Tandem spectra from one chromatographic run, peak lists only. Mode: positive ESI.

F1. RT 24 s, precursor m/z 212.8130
strong (>30%): 94.9323
medium (5-30%): 94.9241

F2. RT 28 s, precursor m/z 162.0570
strong (>30%): 84.0456
medium (5-30%): 81.0441 85.0302 85.0437 98.0681 98.0750 102.0558 102.0680 120.0804 130.0721 146.0402
weak (<5%): 134.1067

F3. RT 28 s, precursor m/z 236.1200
strong (>30%): 58.0647 85.0271 87.0448 105.0555 144.1005
medium (5-30%): 57.0323 57.0368 59.0703 59.0755 60.0798 73.0296 75.0446 98.0956 101.0556 103.0419 116.1084 129.0537 131.0683 131.0765 132.0496 134.0872 142.0986 142.1049 151.1036 162.1169 190.0751 218.0936 218.1439

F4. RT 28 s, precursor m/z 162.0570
strong (>30%): 84.0442 84.0509
medium (5-30%): 56.0526 82.0286 85.0347 88.0263 92.0482 93.0752 102.0555 103.0424 103.0596 107.0701 107.0739 115.0546 144.0781 146.0645 146.0888 147.0721
weak (<5%): 81.0427 85.0265 89.0364 97.0115 103.0348 105.0340 110.0912 119.0684 120.0791 136.0724

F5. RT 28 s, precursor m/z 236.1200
strong (>30%): 58.0653 75.0456 87.0444
medium (5-30%): 57.0334 59.0724 59.0767 60.0814 73.0310 85.0311 88.0469 93.0583 98.0983 101.0626 103.0375 105.0557 128.0551 131.0707 133.0754 144.0988 144.1101 162.1128 162.1228
weak (<5%): 59.0685 73.0379 116.1086 176.0725 182.1434 194.0960

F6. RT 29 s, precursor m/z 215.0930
strong (>30%): 68.0505 70.0666 84.0558 96.0465 100.0758 112.0760 112.0847 114.0540 114.0640 128.0690 128.0779 131.0828 156.0656 169.1327
medium (5-30%): 58.0632 58.0706 86.0608 98.0591 98.0654 102.0726 110.0810 116.0823 118.0884 128.0892 129.0786 156.0780 173.0957 173.1094

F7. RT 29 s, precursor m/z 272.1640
strong (>30%): 114.0925 138.1264
medium (5-30%): 58.0653 74.0640 79.0552 80.0543 93.0668 96.0814 97.0669 97.0904 97.0971 98.0975 110.0648 112.1127 118.0493 119.0889 121.1022 122.0988 128.1414 138.1383 139.1281 160.0728 172.1070 172.1194 177.1040
weak (<5%): 80.0669 174.1524 215.1503

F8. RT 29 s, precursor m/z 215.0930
strong (>30%): 68.0487 70.0644 70.0705 84.0541 112.0755 112.0840 114.0543 128.0696 156.0749 169.1324
medium (5-30%): 68.0541 84.0608 86.0624 96.0487 98.0605 98.0701 100.0761 112.0959 114.0628 118.0887 128.0919 129.0789 131.0770 156.0645 157.0857 169.1422 173.1083 215.0925

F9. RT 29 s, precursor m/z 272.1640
strong (>30%): 96.0828 114.0917 138.1259 138.1343
medium (5-30%): 58.0655 76.0503 82.0719 93.0766 95.0525 97.0624 97.0893 98.0932 102.0601 103.0578 105.0747 112.1143 114.0684 118.0485 121.1007 122.1012 126.0651 135.0770 140.1032 172.1035 172.1112 174.1036 174.1496 238.0625

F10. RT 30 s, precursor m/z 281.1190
strong (>30%): 134.0603 235.1445
medium (5-30%): 107.0500 133.0655 135.0639 147.0439 148.0760 176.0709 236.1483

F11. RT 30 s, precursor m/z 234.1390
strong (>30%): 98.0969 101.0598 174.1501
medium (5-30%): 70.0652 79.0562 81.0745 96.0823 102.0627 105.0697 114.0940 116.1074 130.1222 134.0607 138.1269 146.1181 156.1381 174.1210
weak (<5%): 81.0690 88.0794 114.0600 147.0449

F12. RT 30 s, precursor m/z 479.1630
strong (>30%): 138.0549
medium (5-30%): 126.0556 144.0656 168.0658 186.0771 204.0871

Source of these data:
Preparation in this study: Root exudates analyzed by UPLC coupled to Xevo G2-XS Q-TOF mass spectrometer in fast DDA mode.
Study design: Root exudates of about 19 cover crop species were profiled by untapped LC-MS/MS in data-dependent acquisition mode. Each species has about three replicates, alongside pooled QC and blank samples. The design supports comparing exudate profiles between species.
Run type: pooled QC
Project: CoverCrop RootExudates LCMS/MS DDA
Accession: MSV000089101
